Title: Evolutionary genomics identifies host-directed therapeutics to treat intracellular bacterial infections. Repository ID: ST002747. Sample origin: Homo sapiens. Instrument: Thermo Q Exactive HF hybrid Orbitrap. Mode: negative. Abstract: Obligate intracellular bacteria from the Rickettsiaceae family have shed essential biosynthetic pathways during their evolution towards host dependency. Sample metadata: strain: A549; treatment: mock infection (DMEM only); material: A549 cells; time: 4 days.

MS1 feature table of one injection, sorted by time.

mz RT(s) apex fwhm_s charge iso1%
388.984 26 1.1e6 1 - -
836.999 26 1.0e6 2 - -
470.987 26 9.7e5 2 - -
465.233 26 9.3e5 2 - -
538.975 26 9.2e5 1 - -
331.140 26 8.3e5 4 - -
419.192 26 8.2e5 2 - -
358.151 26 7.9e5 2 - -
539.271 26 7.2e5 3 - -
375.165 26 6.9e5 2 - -
389.182 26 6.2e5 2 - -
301.790 26 6.1e5 2 - -
456.972 26 6.1e5 2 - -
299.149 26 6.1e5 3 - -
403.197 26 5.8e5 3 - -
271.118 26 5.4e5 3 - -
374.968 26 5.4e5 2 - -
287.113 26 5.4e5 2 - -
241.108 26 5.1e5 5 - -
427.985 26 5.0e5 3 - -
273.134 26 5.0e5 3 - -
331.266 26 4.9e5 2 - -
620.978 26 4.5e5 2 - -
329.160 26 4.0e5 6 - -
606.963 26 4.0e5 2 - -
461.239 26 4.0e5 2 - -
373.187 26 3.9e5 8 - -
329.123 26 3.7e5 2 - -
433.208 26 3.7e5 5 - -
417.177 26 3.6e5 2 - -
445.207 26 3.4e5 2 - -
449.203 26 3.4e5 2 - -
315.145 26 3.1e5 5 - -
653.536 26 3.1e5 3 - -
243.123 26 3.0e5 4 - -
442.955 26 3.0e5 2 - -
808.968 26 2.9e5 2 - -
488.168 28 2.5e5 2 - -
404.186 28 1.9e5 3 - -
243.160 28 1.8e5 3 - -
317.160 28 3.9e5 4 - -
327.145 28 3.6e5 4 - -
438.170 28 3.5e5 3 - -
498.192 28 2.4e5 3 - -
257.103 28 2.0e5 3 - -
283.155 28 1.8e5 3 - -
363.166 28 1.7e5 3 - -
239.092 29 4.1e5 3 - -
374.175 29 4.0e5 3 - -
273.967 29 2.9e5 3 - -
387.166 29 2.3e5 3 - -
435.223 29 2.2e5 2 - -
239.067 29 2.0e5 3 - -
297.134 29 2.0e5 3 - -
351.217 29 3.5e5 3 - -
431.229 29 3.3e5 3 1 25
253.144 29 2.1e5 4 - -
491.250 29 1.9e5 2 - -
405.213 29 1.9e5 3 - -
431.192 29 1.9e5 4 - -
253.107 29 1.7e5 3 - -
221.118 30 5.5e5 3 1 15
300.193 30 2.1e5 2 - -
375.202 30 2.1e5 3 - -
507.281 30 1.9e5 3 - -
335.110 30 1.7e5 2 - -
403.161 30 1.7e5 3 - -
388.191 30 1.7e5 2 - -
314.208 30 2.5e5 2 - -
309.171 31 1.3e6 2 1 20
447.134 31 3.0e5 2 - -
270.208 32 2.2e5 2 - -
236.105 32 7.9e5 2 1 13
221.154 32 5.4e5 2 1 18
277.145 32 2.3e5 2 - -
271.192 32 2.3e5 3 - -
297.959 32 2.8e5 2 - -
269.176 32 1.9e5 3 1 22
311.186 33 4.2e5 2 1 24
313.119 33 4.2e5 3 1 19
227.165 33 3.7e5 6 1 18
229.181 33 3.0e5 3 1 16
223.134 33 2.1e5 3 - -
502.015 33 1.7e5 3 - -
224.165 34 2.1e5 3 - -
239.129 34 1.4e6 2 1 15
429.080 35 8.7e5 3 1 32
249.149 35 4.8e5 2 1 16
492.076 35 1.8e5 2 1 37
241.144 35 2.1e5 5 1 15
365.118 36 1.7e5 3 1 29
341.985 36 7.3e5 2 - -
285.207 36 2.9e5 4 - -
243.196 37 3.7e5 3 1 13
240.160 37 3.9e5 2 - -
375.242 37 4.0e5 3 1 22
453.259 37 2.7e5 3 1 30
421.269 37 2.0e5 3 - -
241.181 38 3.4e5 7 - -
445.187 38 4.3e5 5 - -
275.165 40 4.3e5 3 1 19
359.184 41 1.8e5 4 1 23
350.125 41 1.7e5 4 - -
269.212 41 4.8e5 5 1 27
508.183 42 4.4e5 2 1 34
489.213 42 4.4e5 3 1 35
327.233 42 2.2e5 40 - -
255.196 42 5.9e5 3 - -
505.208 42 5.4e5 2 1 29
491.192 42 3.9e5 2 1 25
481.164 42 3.9e5 3 1 28
475.198 42 3.5e5 3 1 26
402.006 42 3.3e5 3 - -
416.022 42 4.6e5 3 - -
281.212 44 2.5e5 3 1 22
562.958 44 2.7e5 4 - -
311.975 45 4.4e5 3 - -
284.223 46 2.1e5 3 1 22
465.169 47 3.7e5 3 1 26
475.197 47 5.0e5 3 - -
489.213 48 8.0e5 3 1 30
472.198 48 2.3e5 3 - -
271.228 49 6.6e5 3 1 20
313.165 49 1.8e5 5 1 23
619.290 50 4.3e5 3 1 36
393.172 50 1.9e5 5 1 24
309.174 50 8.1e5 4 1 15
235.170 52 2.2e5 3 - -
343.228 52 1.9e5 3 1 31
319.228 56 3.6e5 7 1 29
321.244 56 1.8e5 4 1 34
353.200 56 4.4e5 4 1 19
434.237 56 2.9e5 3 - -
526.315 57 3.4e5 2 1 29
512.300 57 3.0e5 2 1 26
479.284 58 6.2e5 3 1 36
498.263 59 4.4e5 3 1 32
407.187 60 1.7e5 6 - -
397.227 61 2.4e5 4 1 21
512.300 62 3.4e5 3 1 26
526.315 63 3.7e5 3 1 36
354.150 64 3.3e5 6 1 23
474.263 64 4.5e5 3 1 27
571.289 64 2.9e5 3 1 26
597.305 64 4.2e5 3 1 30
662.952 64 3.2e5 4 - -
522.284 65 7.7e5 4 1 26
345.243 65 1.9e5 4 1 33
450.263 66 8.2e5 8 1 24
388.155 66 4.3e5 3 - -
401.291 66 2.4e5 40 - -
540.295 66 3.8e5 2 - -
301.789 68 1.2e6 4 - -
600.310 68 5.5e5 3 - -
604.331 68 1.4e6 3 1 39
553.271 68 1.3e6 3 1 34
417.322 68 5.9e5 3 - -
635.274 68 4.5e5 3 - -
608.326 69 1.4e6 3 1 37
469.249 69 1.4e6 3 - -
485.483 69 9.8e5 4 - -
566.316 69 6.1e5 3 - -
817.558 69 5.8e5 3 - -
818.562 69 5.4e5 3 - -
649.289 69 5.1e5 4 - -
1573.963 69 4.9e5 3 - -
622.343 69 4.4e5 3 - -
596.327 69 3.6e5 4 - -
470.256 69 1.6e6 4 1 35
301.793 69 9.8e5 4 - -
584.326 69 8.2e5 4 - -
993.556 69 8.0e5 3 1 85
650.337 69 7.3e5 4 - -
634.341 69 5.8e5 4 - -
779.467 69 5.4e5 3 - -
597.305 69 1.0e6 4 1 38
568.289 69 9.8e5 4 - -
555.301 69 3.7e5 3 - -
233.154 70 4.3e5 5 - -
602.347 73 2.6e5 3 1 34
588.332 73 1.9e5 3 - -
297.243 73 1.5e6 10 1 20
299.259 73 4.3e5 6 - -
553.335 73 2.1e5 3 1 16
622.374 74 2.3e5 3 - -
623.321 74 2.1e5 4 - -
509.288 74 7.9e5 4 1 36
582.282 75 4.1e5 3 1 32
568.266 75 2.4e5 2 1 24
578.347 75 2.8e5 4 1 39
564.332 75 2.5e5 3 1 29
337.206 75 3.7e5 3 1 27
388.253 75 6.3e5 4 1 24
221.154 76 6.5e5 3 1 18
476.278 77 5.2e5 3 1 28
580.326 78 9.0e5 3 1 33
566.311 78 7.1e5 3 1 33
323.259 78 2.6e5 4 1 20
250.145 81 4.9e5 4 1 15
225.186 81 8.5e5 4 1 19
526.294 82 1.9e5 3 1 28
634.277 82 3.4e5 3 1 41
299.259 82 4.7e5 4 - -
578.347 82 2.5e5 4 1 33
564.331 82 1.9e5 4 1 38
616.327 83 5.4e5 3 1 39
630.342 83 6.3e5 3 1 31
692.280 85 2.5e5 3 1 31
1079.536 85 2.4e5 2 1 52
596.261 85 6.8e5 3 1 27
586.232 85 2.0e5 3 - -
613.252 86 3.3e5 3 1 37
381.232 86 3.2e5 3 1 29
273.189 86 2.0e5 3 - -
610.277 86 1.4e6 3 1 34
592.326 86 2.4e5 4 1 35
1057.555 86 2.4e5 2 1 70
678.264 86 2.1e5 3 1 33
606.342 86 2.8e5 3 1 38
504.274 89 1.5e6 3 1 23
480.310 89 3.5e5 3 1 25
622.335 89 2.3e5 3 1 39
636.350 89 2.1e5 2 1 35
649.336 89 2.1e5 4 - -
502.294 89 3.9e5 5 1 33
537.331 90 3.4e5 3 1 30
516.273 91 5.5e5 3 1 32
321.210 92 3.6e5 4 1 22
526.294 92 5.2e5 3 1 31
554.289 93 4.6e5 3 1 35
376.307 96 3.8e5 4 1 32
362.291 96 2.0e5 4 - -
590.347 97 2.4e5 3 1 44
252.205 97 2.4e5 5 - -
604.363 97 2.3e5 3 1 33
636.350 97 6.3e5 3 1 30
557.321 97 3.3e5 3 - -
301.791 97 2.9e5 5 - -
537.331 98 1.5e6 3 1 29
251.201 98 1.3e6 5 - -
622.334 98 7.0e5 3 1 31
530.302 98 2.6e5 2 - -
236.105 98 2.2e5 5 - -
480.310 98 1.3e6 3 1 27
587.406 99 2.6e5 3 - -
573.390 99 2.2e5 3 - -
221.154 99 1.8e5 3 - -
299.201 99 8.7e5 3 1 30
506.325 99 7.0e5 3 1 29
632.358 99 2.1e5 5 - -
563.347 100 8.5e5 4 1 33
648.350 100 4.5e5 3 1 31
534.282 100 3.4e5 4 - -
681.324 100 2.6e5 4 1 47
618.342 100 1.7e5 5 - -
329.270 100 3.9e5 6 1 24
662.367 100 3.2e5 4 1 42
546.282 100 3.6e5 6 1 34
485.338 100 3.4e5 3 1 24
664.420 101 3.3e5 3 1 41
530.289 102 1.2e6 6 1 32
239.201 102 4.3e5 4 1 16
560.297 102 2.9e5 3 1 47
489.278 103 1.0e6 4 1 34
582.342 104 9.7e5 3 1 33
568.326 104 8.0e5 3 1 30
528.310 105 3.0e5 3 1 31
586.400 107 3.9e5 3 - -
480.273 107 2.8e5 3 1 27
590.381 107 2.4e5 3 - -
570.391 107 7.9e5 3 1 31
513.369 107 5.3e5 3 1 25
339.290 108 4.1e5 5 1 24
669.410 108 3.5e5 3 1 43
655.394 108 3.5e5 3 1 33
301.787 108 1.9e5 3 - -
506.325 108 2.5e5 7 - -
623.417 108 1.8e5 5 1 50
581.366 109 8.2e5 5 - -
563.345 109 3.2e5 5 - -
632.357 110 4.5e5 3 1 26
484.332 110 3.4e5 3 - -
618.342 110 3.3e5 3 1 42
580.306 110 3.7e5 3 1 39
560.297 111 3.6e5 4 1 52
463.328 111 2.2e5 4 - -
293.176 111 1.7e6 10 1 18
309.205 111 4.4e5 3 - -
355.285 111 2.7e5 10 - -
455.411 111 2.0e5 3 - -
449.312 111 1.8e5 3 - -
546.282 111 1.7e5 5 - -
391.208 112 2.8e5 3 - -
505.376 112 2.4e5 4 - -
385.191 112 1.8e5 3 - -
464.315 112 3.9e5 3 1 32
521.336 112 3.7e5 3 - -
309.173 112 2.1e5 14 - -
298.130 112 2.1e5 5 - -
620.355 112 2.0e5 2 - -
559.477 112 1.9e5 3 - -
369.241 112 1.9e5 5 - -
606.340 112 1.9e5 2 - -
358.151 112 2.5e5 6 - -
606.379 112 1.7e5 3 - -
612.292 113 5.1e5 3 1 36
221.154 113 2.2e5 13 - -
697.358 113 2.2e5 7 - -
517.322 113 1.9e5 3 - -
591.342 114 2.9e5 3 - -
676.345 114 1.8e5 3 - -
416.284 115 3.2e5 4 - -
236.105 115 1.7e5 13 - -
600.290 115 3.8e5 4 - -
781.995 115 2.3e5 4 - -
518.287 116 1.5e6 4 1 29
466.330 116 8.2e5 3 1 24
504.271 116 7.5e5 3 1 32
523.352 116 7.0e5 3 1 37
521.261 116 5.0e5 3 - -
325.275 116 3.7e5 5 - -
895.558 116 3.7e5 2 1 41
873.576 116 3.5e5 2 1 51
622.371 116 3.2e5 3 - -
586.275 116 3.1e5 3 1 40
917.638 116 3.1e5 2 1 69
494.242 116 2.4e5 4 - -
543.342 116 2.1e5 2 - -
594.274 116 1.8e5 2 - -
801.985 116 1.2e6 4 1 22
301.793 116 4.6e5 3 - -
799.010 117 8.4e5 4 1 21
784.995 117 6.6e5 4 1 25
301.789 117 4.0e5 3 - -
588.293 118 4.5e5 4 1 34
403.306 118 1.7e5 5 - -
283.243 119 6.9e5 3 1 23
409.235 119 5.2e5 3 1 34
574.276 119 2.4e5 3 - -
412.210 119 1.9e5 3 - -
504.310 119 1.8e5 3 - -
395.220 119 3.3e5 3 - -
512.284 119 1.9e5 3 - -
491.239 119 1.8e5 3 - -
556.305 119 1.0e6 3 1 34
520.304 119 2.3e5 7 1 35
411.275 120 2.0e5 4 - -
550.352 122 2.7e5 4 - -
564.367 123 3.7e5 4 1 31
354.301 124 2.6e5 3 - -
335.220 124 4.8e5 3 1 21
489.277 124 2.2e5 3 1 33
466.293 125 2.9e5 3 1 38
387.275 125 1.5e6 3 1 23
373.259 125 6.2e5 3 1 25
363.231 125 5.0e5 3 1 25
370.259 125 1.7e5 3 - -
566.383 126 1.1e6 4 - -
552.368 126 8.6e5 4 1 31
567.386 126 3.3e5 4 1 26
544.303 127 3.9e5 7 1 25
634.373 127 3.1e5 4 1 36
301.789 128 2.1e5 3 - -
417.224 128 1.7e5 3 - -
464.315 129 3.8e5 5 - -
447.276 129 3.1e5 3 1 27
461.291 130 5.8e5 3 - -
437.246 130 2.9e5 3 1 33
529.281 130 2.5e5 4 - -
543.297 130 4.8e5 3 - -
387.275 131 1.5e6 4 1 29
534.321 131 4.4e5 5 1 26
363.231 131 3.9e5 3 1 25
373.260 131 6.3e5 4 1 18
385.236 132 1.1e6 3 - -
241.217 132 6.6e5 7 1 18
635.509 132 3.6e5 3 1 45
467.239 132 3.4e5 4 1 42
388.211 132 2.7e5 3 - -
399.221 132 2.6e5 3 - -
453.224 132 2.1e5 3 - -
371.220 133 5.6e5 3 1 28
607.475 133 1.8e5 2 - -
488.284 133 2.1e5 3 - -
301.217 133 1.8e5 5 - -
375.275 133 1.7e5 4 - -
386.240 133 2.7e5 3 - -
301.795 133 1.9e5 3 - -
295.228 133 1.8e5 4 - -
450.299 134 4.1e5 5 1 28
532.305 135 3.7e5 4 1 31
423.276 136 1.1e6 3 1 27
413.247 136 7.8e5 3 1 30
420.276 137 3.4e5 3 1 30
523.324 137 2.1e5 4 1 32
556.305 137 2.1e5 3 1 39
349.242 138 3.3e5 3 - -
530.326 139 4.2e5 3 1 29
494.362 142 2.4e5 3 1 30
480.346 142 1.9e5 3 1 26
